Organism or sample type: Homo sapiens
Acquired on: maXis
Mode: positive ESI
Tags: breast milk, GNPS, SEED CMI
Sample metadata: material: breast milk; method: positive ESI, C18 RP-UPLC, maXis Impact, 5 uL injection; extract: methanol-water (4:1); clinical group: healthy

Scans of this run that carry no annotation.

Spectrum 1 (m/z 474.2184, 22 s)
132.1016: 100; 86.0963: 26; 133.1052: 15; 163.0584: 10; 132.0760: 9;
145.0503: 9; 97.0301: 4; 133.0582: 3; 85.0278: 2

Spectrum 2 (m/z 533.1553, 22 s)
362.0984: 100; 353.0910: 41; 191.0386: 38; 272.0658: 37; 281.0701: 32;
200.0441: 24; 263.0602: 23; 182.0327: 16; 321.0494: 14; 261.0275: 11

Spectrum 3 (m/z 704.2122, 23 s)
365.1053: 100; 362.0966: 27; 163.0600: 13; 366.1095: 7; 325.1132: 5;
145.0499: 5; 353.0927: 4; 363.0990: 3; 272.0653: 2

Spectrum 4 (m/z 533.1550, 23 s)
362.0960: 100; 353.0906: 44; 191.0383: 41; 272.0660: 40; 200.0445: 28;
263.0591: 24; 281.0693: 23; 182.0339: 22; 321.0483: 17; 344.0858: 11

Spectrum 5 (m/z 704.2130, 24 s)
365.1053: 100; 362.0963: 30; 163.0598: 13; 366.1083: 6; 325.1135: 6;
353.0906: 6; 145.0490: 5; 272.0651: 2; 363.0997: 2

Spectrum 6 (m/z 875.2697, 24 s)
362.0970: 100; 533.1533: 13; 363.0977: 9; 533.6550: 5; 353.0901: 2

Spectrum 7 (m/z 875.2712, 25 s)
362.0967: 100; 533.1526: 13; 363.0994: 8; 533.6583: 5; 353.0922: 5

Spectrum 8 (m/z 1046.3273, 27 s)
362.0967: 100; 533.1552: 41; 533.6549: 18; 365.1047: 16; 534.1597: 7;
363.0994: 7; 325.1139: 6; 343.1222: 4; 163.0593: 4; 364.0954: 2

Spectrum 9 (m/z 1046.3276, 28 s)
362.0964: 100; 533.1546: 42; 533.6554: 21; 365.1060: 16; 363.0981: 8;
325.1136: 7; 163.0600: 6; 534.1561: 4; 343.1237: 4; 364.0919: 3

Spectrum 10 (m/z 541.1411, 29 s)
277.0018: 100; 397.0461: 53; 379.0309: 39; 337.0226: 21; 370.0810: 20;
295.0109: 19; 398.0407: 16; 279.0333: 15; 301.0062: 15; 278.0009: 14

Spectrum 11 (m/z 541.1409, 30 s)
276.9993: 100; 397.0442: 57; 379.0289: 38; 174.9686: 24; 295.0102: 24;
337.0249: 22; 370.0777: 20; 319.0165: 18; 198.9681: 17; 278.0052: 13

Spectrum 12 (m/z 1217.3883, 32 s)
362.0960: 100; 533.1556: 88; 533.6561: 28; 365.1044: 15; 325.1134: 11;
366.1379: 11; 363.0961: 11; 534.1562: 10; 704.2173: 10; 343.1252: 8

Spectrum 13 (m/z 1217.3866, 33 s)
362.0968: 100; 533.1544: 95; 533.6553: 37; 534.1580: 19; 365.1046: 17;
704.2162: 11; 343.1229: 10; 325.1144: 10; 366.1398: 10; 363.1003: 9

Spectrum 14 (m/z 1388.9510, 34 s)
533.1556: 100; 362.0975: 80; 365.1056: 67; 343.1238: 31; 533.6591: 26;
360.1482: 22; 534.1594: 14; 704.2060: 12; 325.1092: 11; 163.0591: 11

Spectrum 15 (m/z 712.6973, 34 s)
365.1050: 100; 367.1088: 69; 366.1087: 62; 370.0847: 34; 397.0433: 29;
368.1153: 26; 204.0876: 24; 352.0694: 18; 138.0549: 15; 379.0342: 15

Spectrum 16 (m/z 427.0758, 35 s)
279.0385: 100; 261.0273: 65; 189.0094: 25; 170.9972: 20; 219.0220: 18;
213.0081: 18; 297.0522: 17; 203.0225: 17; 237.0238: 16; 191.0379: 15

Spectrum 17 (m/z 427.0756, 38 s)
279.0361: 100; 261.0261: 84; 170.9982: 21; 219.0173: 21; 161.0092: 18;
201.0025: 16; 124.9926: 14; 262.0315: 13; 207.0191: 12; 213.0129: 10

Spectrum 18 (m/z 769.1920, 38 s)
483.1031: 100; 321.0490: 38; 603.1509: 37; 427.0737: 36; 279.0378: 33;
393.0674: 20; 604.1476: 16; 261.0310: 15; 622.0289: 15; 441.0913: 14

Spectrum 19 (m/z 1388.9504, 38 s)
533.1561: 100; 362.0950: 81; 365.1086: 80; 533.6591: 40; 343.1215: 23;
360.1515: 21; 704.2146: 17; 704.7177: 14; 534.1589: 14; 705.2238: 11

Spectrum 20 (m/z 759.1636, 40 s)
483.1039: 100; 279.0375: 38; 435.0565: 36; 321.0474: 34; 603.1539: 29;
417.0471: 22; 604.1481: 12; 484.1107: 12; 437.0461: 10; 261.0233: 9

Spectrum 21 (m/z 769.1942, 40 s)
483.0995: 100; 279.0435: 53; 321.0493: 48; 427.0750: 43; 603.1460: 38;
484.1083: 28; 365.1040: 19; 622.0324: 15; 261.0247: 15; 322.0546: 11

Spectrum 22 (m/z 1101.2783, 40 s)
603.1436: 100; 483.1063: 50; 759.1532: 49; 435.0537: 37; 417.0492: 26;
761.1678: 26; 604.1470: 25; 365.1039: 20; 759.2118: 16; 723.1852: 14

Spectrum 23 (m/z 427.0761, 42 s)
279.0392: 100; 261.0257: 70; 177.0061: 24; 189.0101: 24; 201.0062: 20;
203.0244: 16; 124.9949: 15; 262.0277: 14; 255.0410: 14; 219.0198: 13

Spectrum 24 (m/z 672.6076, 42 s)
362.0954: 100; 272.0649: 54; 353.0873: 29; 191.0402: 27; 263.0579: 24;
200.0463: 20; 182.0346: 16; 281.0684: 16; 261.0242: 13; 344.0914: 13

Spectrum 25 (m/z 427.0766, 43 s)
279.0387: 100; 261.0292: 93; 177.0092: 36; 189.0096: 26; 219.0179: 18;
170.9952: 13; 195.0160: 11; 237.0227: 11; 161.0089: 11; 198.0135: 9

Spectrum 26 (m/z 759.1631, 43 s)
483.0983: 100; 321.0484: 59; 603.1423: 52; 417.0488: 49; 435.0629: 44;
279.0374: 28; 261.0262: 26; 437.0534: 24; 484.1023: 23; 604.1493: 21

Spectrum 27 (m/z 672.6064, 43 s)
362.0987: 100; 263.0613: 34; 272.0647: 31; 353.0891: 30; 182.0291: 20;
321.0597: 14; 622.0377: 13; 200.0413: 12; 483.0979: 11; 201.0039: 11

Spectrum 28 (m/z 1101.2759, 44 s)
603.1427: 100; 759.1600: 44; 483.1035: 40; 435.0549: 26; 604.1440: 18;
761.1570: 17; 723.1857: 17; 417.0450: 17; 365.1029: 17; 437.0776: 11

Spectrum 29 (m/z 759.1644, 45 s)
483.1007: 100; 321.0500: 58; 279.0342: 52; 603.1406: 50; 417.0473: 48;
435.0611: 35; 437.0491: 28; 261.0265: 20; 393.0646: 18; 484.1033: 13

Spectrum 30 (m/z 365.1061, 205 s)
365.1045: 100; 305.0809: 13; 279.0338: 8; 215.0576: 7; 219.0173: 7;
240.9467: 7; 228.9658: 6; 208.9456: 6; 157.0305: 6; 306.9433: 6

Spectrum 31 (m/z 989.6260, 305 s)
226.1182: 100; 183.1484: 46; 211.1451: 42; 323.1707: 32; 640.3837: 30;
624.3754: 26; 436.2527: 26; 354.1778: 25; 470.2421: 24; 753.4433: 21

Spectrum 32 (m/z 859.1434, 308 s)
226.1190: 100; 183.1493: 50; 211.1424: 45; 507.2238: 41; 217.1341: 38;
354.1841: 36; 753.4460: 36; 198.1245: 30; 245.1253: 30; 129.1044: 30

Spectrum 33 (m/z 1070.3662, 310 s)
226.1189: 100; 183.1484: 66; 323.1697: 50; 211.1426: 43; 1059.6155: 38;
327.1668: 38; 624.3718: 37; 110.0721: 34; 598.3040: 34; 436.2555: 33

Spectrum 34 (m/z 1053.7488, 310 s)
226.1184: 100; 203.1225: 67; 436.2522: 51; 183.1492: 45; 211.1458: 40;
197.1298: 35; 511.2898: 31; 624.3771: 30; 354.1767: 27; 323.1738: 27

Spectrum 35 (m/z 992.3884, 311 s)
226.1192: 100; 211.1441: 41; 354.1776: 34; 183.1508: 26; 198.1270: 24;
327.1613: 22; 252.1089: 21; 323.1767: 20; 212.1431: 17; 436.2538: 17

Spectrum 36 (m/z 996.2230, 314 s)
226.1180: 100; 183.1483: 48; 211.1440: 23; 268.1284: 23; 624.3738: 21;
354.1765: 21; 436.2499: 20; 323.1731: 18; 325.1834: 18; 205.1191: 18

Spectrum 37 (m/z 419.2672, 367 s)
265.1317: 100; 247.1220: 52; 229.1116: 19; 211.0999: 15; 283.1415: 14;
266.1366: 8; 288.1470: 4; 267.1320: 3; 419.2668: 3; 227.0661: 3

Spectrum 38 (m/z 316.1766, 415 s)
275.1538: 100; 257.1435: 32; 293.1638: 32; 276.1578: 19; 239.1305: 14;
149.0592: 8; 294.1635: 6; 170.9886: 5; 272.0967: 5; 311.1758: 5

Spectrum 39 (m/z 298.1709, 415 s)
275.1534: 100; 293.1651: 34; 257.1447: 28; 239.1342: 17; 276.1606: 8;
220.8818: 7; 207.0523: 6; 112.9918: 6; 95.0507: 5; 280.1492: 5

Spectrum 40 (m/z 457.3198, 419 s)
275.1523: 100; 293.1630: 43; 257.1421: 17; 239.1331: 12; 276.1579: 12;
277.1874: 6; 311.1750: 5; 294.1659: 3; 258.1441: 2

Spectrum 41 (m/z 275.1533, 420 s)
275.1521: 100; 257.1420: 19; 239.1307: 17; 240.1365: 4; 258.1438: 4;
161.0463: 3; 259.1702: 3; 205.0385: 3; 222.0394: 3; 167.0230: 2

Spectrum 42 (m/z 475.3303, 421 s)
275.1542: 100; 293.1640: 45; 276.1553: 20; 257.1431: 19; 239.1325: 13;
311.1737: 12; 294.1662: 8; 271.1039: 6; 240.1363: 5; 440.3015: 4

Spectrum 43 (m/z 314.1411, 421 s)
275.1521: 100; 293.1627: 82; 257.1435: 33; 294.1689: 22; 239.1335: 21;
271.1013: 18; 149.0574: 17; 309.1339: 9; 210.9372: 9; 253.0774: 9

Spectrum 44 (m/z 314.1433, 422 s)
275.1532: 100; 293.1621: 36; 239.1394: 20; 257.1461: 14; 149.0590: 11;
269.0831: 11; 150.9690: 9; 277.1922: 9; 271.0936: 8; 291.1229: 8

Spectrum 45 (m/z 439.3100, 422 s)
275.1534: 100; 257.1423: 28; 293.1609: 28; 239.1324: 14; 276.1508: 10;
107.9679: 7; 95.0878: 7; 269.0284: 7; 395.1964: 6; 325.0924: 6

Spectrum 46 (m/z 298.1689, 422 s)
275.1520: 100; 293.1632: 25; 257.1461: 15; 294.1628: 15; 276.1527: 11;
239.1327: 9; 261.1295: 9; 141.0207: 6; 267.9858: 5; 216.1140: 5

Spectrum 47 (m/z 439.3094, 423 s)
275.1541: 100; 293.1673: 31; 239.1302: 19; 257.1443: 17; 295.1637: 8;
276.1517: 8; 155.0588: 7; 98.9736: 6; 303.1296: 6; 242.9574: 6

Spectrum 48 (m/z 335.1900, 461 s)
335.1897: 100; 317.1795: 81; 318.1856: 25; 165.0038: 13; 170.9939: 12;
175.0235: 10; 225.0347: 9; 142.9810: 9; 301.2047: 8; 227.0934: 8

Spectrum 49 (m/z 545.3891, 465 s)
335.1900: 100; 317.1786: 92; 336.1937: 17; 318.1885: 16; 262.1479: 6;
204.9860: 6; 337.1984: 5; 217.0849: 5; 345.2232: 5; 528.3120: 4

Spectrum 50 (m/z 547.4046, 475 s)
311.1904: 100; 329.2033: 71; 293.1835: 28; 312.1925: 17; 330.2104: 8;
122.0991: 7; 271.1422: 6; 427.2717: 6; 365.1071: 6; 294.1826: 6

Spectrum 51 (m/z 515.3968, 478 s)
223.0508: 100; 387.2405: 71; 331.2173: 66; 350.2549: 60; 313.2071: 58;
231.1425: 42; 295.1951: 39; 167.0232: 36; 405.2557: 34; 350.7610: 32

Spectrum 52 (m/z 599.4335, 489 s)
337.2063: 100; 319.1972: 28; 338.2107: 21; 355.2151: 17; 356.2184: 4;
236.0601: 3; 341.2254: 2

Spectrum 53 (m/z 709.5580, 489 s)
379.2821: 100; 353.2648: 42; 184.0757: 21; 380.2838: 14; 354.2737: 6;
337.1536: 6; 185.0821: 6; 426.8128: 5; 381.2872: 5; 427.8273: 5

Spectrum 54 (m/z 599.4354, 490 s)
337.2046: 100; 319.1950: 31; 355.2154: 20; 338.2085: 16; 184.0744: 4;
321.2309: 3; 320.1974: 3; 356.2160: 3; 339.2408: 2

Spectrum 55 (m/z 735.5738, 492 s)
379.2818: 100; 184.0745: 73; 380.2862: 28; 185.0747: 13; 377.1579: 5;
379.3605: 3; 385.2790: 3; 339.2143: 3; 733.5823: 3; 337.1547: 3

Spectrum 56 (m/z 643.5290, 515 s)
643.5314: 100; 184.0741: 16; 641.9402: 10; 641.4357: 10; 171.0185: 8;
339.2807: 8; 361.2747: 6; 641.3481: 6; 300.0700: 5; 353.2610: 5

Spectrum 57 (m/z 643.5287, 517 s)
643.5297: 100; 184.0724: 22; 641.4348: 21; 641.9470: 20; 339.2884: 15;
471.2896: 7; 339.2367: 7; 121.1017: 7; 283.2191: 6; 596.7145: 6

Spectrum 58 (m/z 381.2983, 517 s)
185.0120: 100; 189.0052: 85; 174.9891: 76; 203.0201: 53; 199.0291: 45;
153.0203: 39; 157.0192: 36; 170.9955: 30; 131.0018: 29; 159.0100: 28

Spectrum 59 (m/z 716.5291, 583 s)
264.2678: 100; 575.5035: 47; 518.4976: 24; 252.2709: 23; 282.2789: 21;
576.5095: 18; 577.5184: 16; 519.4943: 15; 265.2738: 14; 184.0751: 12

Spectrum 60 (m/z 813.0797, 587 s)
184.0743: 100; 117.0896: 16; 447.2938: 15; 795.5491: 14; 621.4199: 13;
563.3754: 13; 389.2442: 11; 185.0762: 9; 506.3377: 9; 679.4644: 8
